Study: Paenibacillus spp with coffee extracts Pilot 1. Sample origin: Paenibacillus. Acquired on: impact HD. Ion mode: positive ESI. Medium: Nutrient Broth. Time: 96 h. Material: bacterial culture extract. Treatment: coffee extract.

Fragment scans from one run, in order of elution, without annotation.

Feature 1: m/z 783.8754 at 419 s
783.8754;100|764.5271;62|764.1912;52|764.8610;41|765.1919;20|765.5222;18|782.2938;17|767.7800;12|739.7491;12|739.0135;11|739.4999;10|753.2612;10|765.2652;10|767.5349;10|740.0007;9|768.0297;9|750.7571;8|765.7641;7|751.0080;7|780.5195;6|738.7568;6|765.0178;6

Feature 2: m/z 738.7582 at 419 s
738.7585;100|736.4916;15|736.2430;9|519.2590;9|520.2609;9|681.1466;9|447.2825;8|496.3229;7|728.4893;7|409.2578;7|583.8909;6|719.4949;6|268.9805;6|681.4776;6|554.3593;6|714.4760;6|184.8654;6|680.7886;6|117.0561;5|725.7399;5|228.9639;5|736.7338;5

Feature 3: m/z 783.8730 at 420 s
783.8758;100|764.5271;67|764.1936;57|764.8627;36|765.1926;19|765.5196;15|767.7789;12|768.0308;12|782.0375;11|782.2893;11|739.2647;10|739.7490;10|738.7576;10|740.0035;10|740.2480;9|750.7520;9|753.2714;8|739.5000;8|780.5224;8|780.2078;7|767.5314;7|751.0011;7

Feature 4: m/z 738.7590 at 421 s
738.7576;100|525.3513;11|117.0557;10|496.3218;9|718.4847;8|736.4847;8|519.2672;8|681.1371;8|735.9796;7|409.2635;7|696.9761;6|447.2892;6|725.4791;6|214.9525;6|736.2544;6|371.2317;6|719.4942;6|587.5492;5|718.2296;5|346.7776;5|467.8089;5|735.0984;5

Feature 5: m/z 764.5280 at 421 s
764.5273;100|745.1773;5|744.8461;5|745.5145;3|762.0096;3|685.4363;2|753.2729;2|762.2625;2|753.5279;2|761.7620;2|762.5054;2|761.5091;2|750.7518;1|745.8491;1|753.0195;1|409.2597;1|746.1764;1|467.3040;1|389.2424;1|750.5043;1|438.2836;1|554.3663;1

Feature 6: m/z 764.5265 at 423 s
764.5267;100|744.8428;4|745.1774;3|745.5170;3|762.0090;2|762.2555;2|745.8474;2|761.7553;2|685.4339;1|762.5148;1|467.3028;1|753.2689;1|753.0186;1|750.7555;1|750.5047;1|438.2832;1|761.5111;1|753.5215;1|447.2866;1|496.3220;1|751.0034;1|728.4914;1

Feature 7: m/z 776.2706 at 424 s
776.2723;100|773.8582;45|745.1766;40|753.2681;36|773.5236;34|745.5161;33|753.5168;29|774.1950;29|738.7596;27|774.5246;25|739.9979;24|739.5009;23|753.0181;20|738.5051;17|753.7746;17|739.7474;16|739.0081;15|745.8515;13|754.5135;13|746.1851;10|773.0145;9|740.2402;8

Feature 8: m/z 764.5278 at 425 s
764.5272;100|744.8457;4|745.1808;3|745.5128;2|762.2638;2|685.4376;2|762.0089;1|761.7646;1|753.2678;1|117.0567;1|745.8524;1|467.3006;1|761.5121;1|753.5189;1|700.4822;1|750.5068;1|762.7629;1|438.2803;1|762.5151;1|554.3712;1|389.2402;1|186.0986;1

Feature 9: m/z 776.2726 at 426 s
776.2714;100|773.5253;46|773.8599;41|753.2704;39|774.1947;38|753.7698;32|753.5132;31|753.0203;29|745.1800;25|774.5274;25|745.5131;19|738.7610;17|739.9973;16|739.4987;16|739.7418;15|738.5090;12|754.5159;12|739.2578;12|745.8466;11|754.0251;11|740.2452;10|739.0077;9

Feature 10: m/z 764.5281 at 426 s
764.5273;100|744.8416;3|745.1799;2|745.5134;2|753.2663;2|685.4375;2|438.2780;1|496.3242;1|753.5229;1|750.7513;1|762.5157;1|745.8454;1|753.0194;1|762.2577;1|761.7617;1|554.3658;1|467.3066;1|761.5070;1|389.2426;1|505.3304;1|447.2898;1|750.5048;1

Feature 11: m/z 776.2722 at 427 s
776.2733;100|773.8582;50|774.1921;48|753.2682;35|753.5176;34|773.5227;29|774.5245;29|753.0142;24|745.1813;20|738.5134;20|740.2521;20|753.7750;20|738.7540;19|739.2571;18|745.5096;18|754.0199;17|739.0101;16|754.5147;15|739.9971;15|739.5088;14|745.8433;12|739.7474;11

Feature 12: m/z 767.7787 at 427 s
764.5276;100|764.8621;74|764.1927;63|765.1964;36|765.5267;19|767.7800;8|765.2646;6|765.8651;5|765.0196;4|765.7641;4|745.1780;3|764.2740;3|766.0189;3|753.2725;2|753.5186;2|744.8425;2|764.7797;2

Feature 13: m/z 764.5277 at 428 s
764.5263;100|744.8437;2|745.1802;1|753.0112;1|745.5151;1|438.2781;1|753.2622;1|762.0097;1|762.2619;1|380.2366;1|685.4341;1|496.8252;1|761.5089;1|761.7541;1|751.0051;1|496.3284;1|389.2436;1|467.3027;1|753.5244;1|525.3497;1|233.1550;1|750.7491;1

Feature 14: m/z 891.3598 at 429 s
891.3609;100|415.1357;6|889.3520;2|847.5823;2|849.3117;2|764.1957;1|849.8224;1|850.0676;1|849.5773;1|842.5764;1|849.0661;1|866.5994;1|874.8328;1|813.0309;1|765.1957;1|848.3297;1|866.2574;1|783.8773;1|764.5315;1|866.9419;1|416.1343;1|801.7870;1

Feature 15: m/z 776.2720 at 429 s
776.2706;100|773.8571;43|773.5256;43|774.1904;39|753.2687;32|753.0172;27|774.5249;26|753.5173;23|739.0126;16|739.9951;16|753.7660;15|745.5148;15|754.0174;14|745.1859;13|739.7530;12|738.7567;11|738.5065;11|740.2438;10|739.2614;9|728.9931;9|773.0209;8|754.5090;8

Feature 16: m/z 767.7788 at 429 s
764.5269;100|764.8618;73|764.1923;61|765.1955;37|765.5259;18|767.7797;7|765.2635;6|765.8632;6|765.0172;5|765.7657;4|764.2743;2|766.0155;2|753.2662;2|753.5174;2|766.1990;2|745.1805;2

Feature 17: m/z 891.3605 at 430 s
891.3600;100|415.1367;5|849.3235;5|764.5287;3|764.8623;3|783.5348;2|849.5769;2|764.1982;2|783.8726;2|416.1382;2|852.8151;2|827.5627;2|828.2382;1|802.0405;1|827.2980;1|867.2692;1|846.9146;1|866.2596;1|812.7971;1|847.5822;1|847.2514;1|866.5963;1

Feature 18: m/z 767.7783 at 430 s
764.5270;100|764.8619;74|764.1921;61|765.1964;36|765.5277;19|767.7820;6|765.2625;5|765.8650;5|765.7612;4|765.0161;4|766.0163;3|753.2678;3|764.2729;3|764.7792;2

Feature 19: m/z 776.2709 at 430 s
776.2728;100|773.8585;52|773.5278;44|753.2684;37|774.1931;35|753.5176;28|753.0175;25|738.7605;20|774.5214;20|739.0023;19|739.7488;18|753.7700;18|754.5160;15|740.0014;14|728.9899;12|739.5001;11|745.5109;11|739.2595;11|740.2508;9|754.2602;9|729.2429;9|745.1799;9

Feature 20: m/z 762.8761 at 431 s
739.7480;100|738.7598;88|739.0057;83|739.4971;81|745.1793;73|467.3029;61|685.4400;60|750.7502;59|700.4797;59|739.2589;55|389.2406;54|744.8467;53|739.9933;53|554.3658;52|438.2800;51|700.1431;50|745.5156;50|380.2353;49|751.0021;48|759.5160;47|583.8892;43|753.5165;42

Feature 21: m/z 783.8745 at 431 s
783.8746;100|764.5281;55|764.1921;45|764.8621;36|765.1935;15|765.5245;13|782.2900;11|739.7490;9|767.7789;8|739.9979;8|765.2611;7|768.0303;6|738.7550;6|765.0214;6|782.0431;5|753.2695;5|767.5220;5|780.2759;5|739.2560;4|739.4976;4|768.2818;4|764.2746;4

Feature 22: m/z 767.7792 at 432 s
764.5269;100|764.8615;73|764.1921;61|765.1960;37|765.5261;20|767.7796;7|765.2645;6|765.8650;5|765.7654;4|765.0154;3|764.2693;3|766.0153;3|753.2672;2|753.5205;2

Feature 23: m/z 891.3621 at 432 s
891.3593;100|849.5724;18|849.3150;11|783.8769;10|849.0713;10|764.5249;10|764.1902;9|853.0623;9|764.8597;9|847.2533;9|415.1376;9|849.8248;8|801.7923;8|784.2139;8|846.9189;7|813.2924;7|827.9141;6|847.5840;6|802.0485;6|844.5894;6|889.5973;6|866.2544;6

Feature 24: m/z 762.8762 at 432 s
685.4395;100|739.4990;96|739.7500;79|738.7548;78|745.1838;75|744.8417;72|739.9973;71|739.0126;68|739.2603;59|447.2869;59|467.3010;59|389.2422;56|728.4920;53|745.5125;51|496.3235;50|759.5132;49|438.2788;48|409.2585;47|525.8474;44|409.7602;43|525.3492;42|700.4772;42

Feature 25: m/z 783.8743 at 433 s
783.8742;100|764.5277;57|764.1940;48|764.8601;27|765.1941;17|765.5223;11|767.7823;10|782.1902;9|782.0383;8|768.0323;8|782.2909;8|781.1907;8|739.4987;7|765.2678;6|739.7453;6|767.5259;6|739.9974;6|738.7520;6|768.2826;5|739.0068;5|739.2584;5|738.5114;4

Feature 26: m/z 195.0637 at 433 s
138.0354;100|110.0365;21|195.0630;15|109.0035;6|83.0202;6|123.0111;5|139.0420;4

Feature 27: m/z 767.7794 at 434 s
764.5269;100|764.8613;72|764.1927;61|765.1966;35|765.5276;18|767.7787;7|765.2645;6|765.8671;6|765.0181;4|765.7672;4|753.2668;3|753.5198;2

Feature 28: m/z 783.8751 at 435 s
783.8748;100|764.5272;48|764.1937;46|764.8631;29|765.1960;16|782.2891;12|765.5225;11|767.7792;8|768.0305;8|781.1920;8|765.2651;8|782.0371;6|738.7567;6|739.0089;6|739.4984;6|739.7492;6|753.2739;6|782.1919;5|739.9980;5|768.2847;4|765.7678;4|780.5239;4

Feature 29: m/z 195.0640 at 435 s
138.0355;100|195.0636;33|110.0360;30|123.0098;14|83.0207;7|139.0365;5|111.0215;4

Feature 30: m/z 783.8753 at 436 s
783.8757;100|764.5283;45|764.1931;44|764.8633;25|765.1957;13|782.2892;11|765.5221;11|768.0298;9|767.7794;7|782.0388;7|767.5281;6|765.2651;6|739.7519;5|768.2809;5|738.7612;5|739.9971;4|781.1898;4|765.0180;4|780.2757;4|765.7668;4|739.5011;4|753.5158;4

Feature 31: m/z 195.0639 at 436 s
138.0354;100|195.0628;26|110.0352;20|123.0091;15|109.0044;7|154.0457;6|83.0201;3

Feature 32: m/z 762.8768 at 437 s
700.4778;100|759.5133;93|738.7580;92|685.4380;89|739.0131;82|447.2849;81|739.2589;74|438.2798;74|739.9951;72|389.2448;68|525.3466;67|739.5046;66|739.7471;58|738.5069;57|496.3248;54|175.1073;53|409.2601;50|467.3021;50|740.5010;50|554.3628;43|583.3918;43|737.4955;42

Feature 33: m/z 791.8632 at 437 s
764.5276;100|764.1929;84|764.8635;74|765.1952;42|765.5280;37|753.2688;37|753.5202;25|753.7735;20|789.7950;18|753.0200;17|790.0432;17|776.5266;15|765.8646;14|789.5367;13|776.2717;12|790.2922;11|754.0166;10|768.0302;10|767.7773;9|776.0256;8|754.2608;8|776.7787;7

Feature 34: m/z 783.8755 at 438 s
783.8749;100|764.5275;50|764.1932;39|764.8619;27|765.1979;12|782.2897;11|765.5217;10|768.0327;8|767.7798;7|765.2665;7|782.0394;6|768.2871;5|739.7513;5|765.0184;5|780.2756;5|765.7680;5|739.0132;4|767.5275;4|738.7617;4|753.2739;4|740.0016;4|780.5275;3

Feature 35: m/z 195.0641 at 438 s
138.0360;100|195.0645;33|110.0359;28|123.0102;18|83.0209;9|109.0048;4|70.0215;3|139.0396;3|111.0369;3

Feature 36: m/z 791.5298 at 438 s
764.5281;100|764.8622;89|764.1944;78|765.1970;69|765.5316;37|753.2674;26|753.5189;18|753.7678;18|753.0175;16|789.7987;16|789.5384;12|768.0306;12|754.0166;11|776.5295;11|767.7816;10|776.2762;10|765.8676;10|767.5278;10|791.5381;10|788.5288;9|788.0229;8|787.7719;7

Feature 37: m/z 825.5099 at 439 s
764.5292;100|764.1938;82|764.8616;68|765.1965;28|765.5286;16|822.5621;9|783.5383;8|783.8717;7|765.8682;6|822.8143;6|823.0648;5|823.3169;5|779.7839;5|823.5574;5|784.2074;4|802.0371;4|801.7905;4|778.7881;4|776.7686;4|776.5227;4|823.8119;4|779.5291;4

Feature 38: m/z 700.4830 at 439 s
700.4830;100|186.9718;7|184.8654;6|698.4853;5|346.7804;3|228.9610;3|157.0940;3|366.8144;3|268.9792;3|308.8583;2|698.9763;2|262.8525;2|696.8149;2|177.0905;2|685.4515;2|352.7935;2|697.1544;2

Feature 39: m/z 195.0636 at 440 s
138.0352;100|195.0638;27|110.0359;19|123.0097;19|109.0036;6|69.0023;5|83.0219;5|70.0236;4|72.0403;4|139.0371;4

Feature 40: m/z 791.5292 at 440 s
764.5262;100|764.1943;90|764.8607;82|765.1951;82|753.2683;36|765.5303;34|753.5206;26|753.0188;19|789.7896;18|789.5340;18|753.7706;18|768.0308;16|791.5334;15|767.7748;14|754.0125;11|788.5313;10|767.5250;10|788.0273;10|765.8663;10|776.5264;10|776.0279;9|776.2776;8

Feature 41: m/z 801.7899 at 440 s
798.5495;100|801.7875;89|783.8728;88|798.8827;84|783.5411;70|798.2124;54|784.2081;42|753.5165;35|753.2667;34|799.2211;34|765.5139;28|765.2649;25|764.5251;24|784.5460;22|753.0152;20|754.2676;20|764.1968;19|753.7723;19|768.0282;19|782.8646;19|754.0183;18|799.5499;18

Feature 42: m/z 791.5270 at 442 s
764.5266;100|764.8620;89|764.1906;89|765.1938;67|765.5293;39|753.2644;32|753.5187;30|789.7936;18|753.7679;18|767.7766;15|791.5306;13|753.0175;13|768.0298;13|789.5418;11|765.8710;10|754.0146;10|776.2731;9|768.2776;9|788.0325;8|754.2603;8|767.5221;8|787.7729;7

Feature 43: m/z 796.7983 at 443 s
796.8010;100|753.5187;75|753.2667;73|793.5436;55|753.0174;48|753.7734;46|754.0198;38|793.2072;34|754.2657;32|773.8600;28|776.5236;27|754.5085;26|765.5156;24|765.2654;22|779.5272;21|764.8647;20|754.7599;20|793.8797;20|764.5277;18|776.2756;18|793.2949;17|773.5271;15

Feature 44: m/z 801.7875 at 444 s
798.5484;100|783.5385;77|783.8733;71|801.7888;68|798.8865;60|798.2164;46|784.2080;45|753.2708;44|753.5176;39|799.2183;30|765.2659;29|753.7745;25|753.0179;23|764.5228;21|765.5214;18|783.1998;18|767.5278;16|767.7784;16|799.5450;15|782.2905;15|784.5437;15|754.0200;14

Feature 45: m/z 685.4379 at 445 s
685.4374;100|519.2571;6|520.2583;3|186.9702;1|184.8646;1|268.9802;1|104.9552;1|284.7976;1|64.9340;1

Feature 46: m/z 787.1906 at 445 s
783.8750;100|784.2094;73|783.5394;70|764.5268;42|784.5445;36|764.1919;33|764.8617;24|784.8783;15|765.1953;12|767.7804;6|785.2119;6|765.5280;5|768.0323;5|783.2047;4|753.2681;4|768.2762;4|767.5285;3|753.5203;3|753.0135;3|739.0042;2|753.7709;2

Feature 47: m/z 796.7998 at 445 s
796.8001;100|753.2700;81|753.5176;80|753.7692;73|793.2054;55|793.5450;54|753.0170;47|754.0173;47|754.2618;41|754.5101;33|764.5250;33|773.8574;32|779.5366;26|793.2953;26|779.0337;25|765.5226;25|765.2568;23|793.8743;23|754.7574;21|778.7783;21|764.8604;21|774.1981;21

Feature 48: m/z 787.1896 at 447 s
783.8737;100|784.2084;70|783.5386;67|784.5421;37|764.5266;32|764.1902;26|764.8601;21|784.8779;15|765.1944;11|767.7812;6|765.5261;6|785.2093;6|768.0305;6|768.2819;4|767.5252;4|783.1966;4|753.2673;3|753.5168;3|765.2660;2

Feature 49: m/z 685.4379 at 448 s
685.4366;100|519.2543;5|520.2610;3|186.9706;2|104.9558;2|268.9842;2|184.8639;1|228.9640;1|132.9551;1

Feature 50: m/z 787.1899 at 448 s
783.8744;100|784.2093;70|783.5405;70|784.5441;33|764.5268;31|764.1925;23|764.8629;19|784.8794;13|765.1949;11|767.7805;6|765.5275;5|785.2113;5|768.0296;5|768.2812;4|767.5313;4|783.2002;4|753.5201;4|753.2690;3|753.0138;2

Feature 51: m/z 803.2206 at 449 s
803.2227;100|783.8746;85|783.5382;68|784.2070;58|801.5405;41|784.5441;25|801.0480;20|783.2034;19|800.7932;19|767.7799;17|765.7672;16|764.5277;15|800.5469;15|767.5262;15|765.2695;15|765.0184;14|784.8773;14|768.0316;14|765.5097;14|801.2936;13|782.8651;11|764.2748;11

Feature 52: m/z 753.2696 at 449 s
753.2692;100|738.7609;8|739.0063;6|685.4342;5|519.2579;4|738.5075;4|749.8531;3|739.4999;3|700.4819;3|750.5158;3|739.2637;3|751.2593;3|686.4406;3|729.2408;3|750.7588;2|438.2762;2|700.8126;2|750.9991;2|670.4521;2|554.3685;2|700.1430;2|268.9843;2

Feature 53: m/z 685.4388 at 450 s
685.4376;100|519.2574;5|104.9560;1|186.9690;1|184.8624;1|520.2604;1|266.8745;1|683.4322;1|682.4254;1|228.9624;1

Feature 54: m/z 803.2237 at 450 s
803.2211;100|783.8774;82|783.5414;72|801.5382;42|784.2088;42|784.5443;23|801.0550;23|801.3043;20|764.5262;20|767.7820;17|800.7955;15|800.5454;15|765.2629;15|782.8723;15|764.1925;14|765.5183;13|765.0158;13|768.0314;12|767.5304;12|783.2043;12|765.7681;11|754.2587;11

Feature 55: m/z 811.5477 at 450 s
783.8769;100|764.5269;98|764.1925;83|783.5410;70|764.8610;58|784.2131;55|765.5220;42|768.0321;39|765.2652;38|765.1971;36|784.5430;35|767.7787;35|811.5587;34|767.5308;25|790.7837;24|765.0124;23|791.0305;22|765.7623;21|768.2795;20|753.7706;19|796.8001;18|753.0209;18

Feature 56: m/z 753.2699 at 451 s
753.2695;100|739.0110;8|738.7549;7|738.5099;6|685.4366;6|739.2604;6|750.7455;5|750.5059;5|519.2593;4|751.0070;4|700.4766;3|686.4445;3|728.9909;3|739.5043;3|583.3967;3|749.8520;3|700.8171;2|496.3273;2|732.9830;2|438.7824;2|612.4122;2|732.7320;2

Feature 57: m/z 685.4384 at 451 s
685.4371;100|519.2563;6|186.9705;3|184.8655;2|520.2618;1|683.4329;1|268.9797;1|228.9646;1|662.9475;1|242.8347;1|254.9648;1|683.5458;1

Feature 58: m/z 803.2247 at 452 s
803.2216;100|783.8749;75|783.5412;71|784.2096;48|801.5437;30|784.5429;23|801.0446;20|800.7993;17|767.7808;14|800.5500;14|765.5139;13|764.5270;13|799.5491;12|768.0289;12|783.2036;12|801.2992;11|754.0139;10|765.7689;9|765.2654;9|754.2629;9|782.8726;9|790.7867;8

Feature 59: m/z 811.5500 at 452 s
783.5409;100|783.8734;88|764.5261;81|764.1918;57|784.2095;53|764.8618;46|765.5165;43|767.7789;34|768.0279;33|767.5293;31|811.5596;30|784.5507;27|765.2663;27|796.7994;23|790.7781;23|765.2003;22|791.0285;21|768.2865;20|783.1995;19|797.3052;16|784.8781;16|797.0529;14

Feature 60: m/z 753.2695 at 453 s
753.2701;100|739.0086;6|738.7598;6|685.4376;5|739.2579;5|738.5051;4|686.4396;3|750.5095;3|739.5021;3|750.7540;3|519.2564;2|749.8603;2|700.4843;2|729.4870;2|751.5005;2|700.1484;2|409.2598;2|525.3462;2|587.5495;2|732.9881;2|750.3135;2|732.4910;2
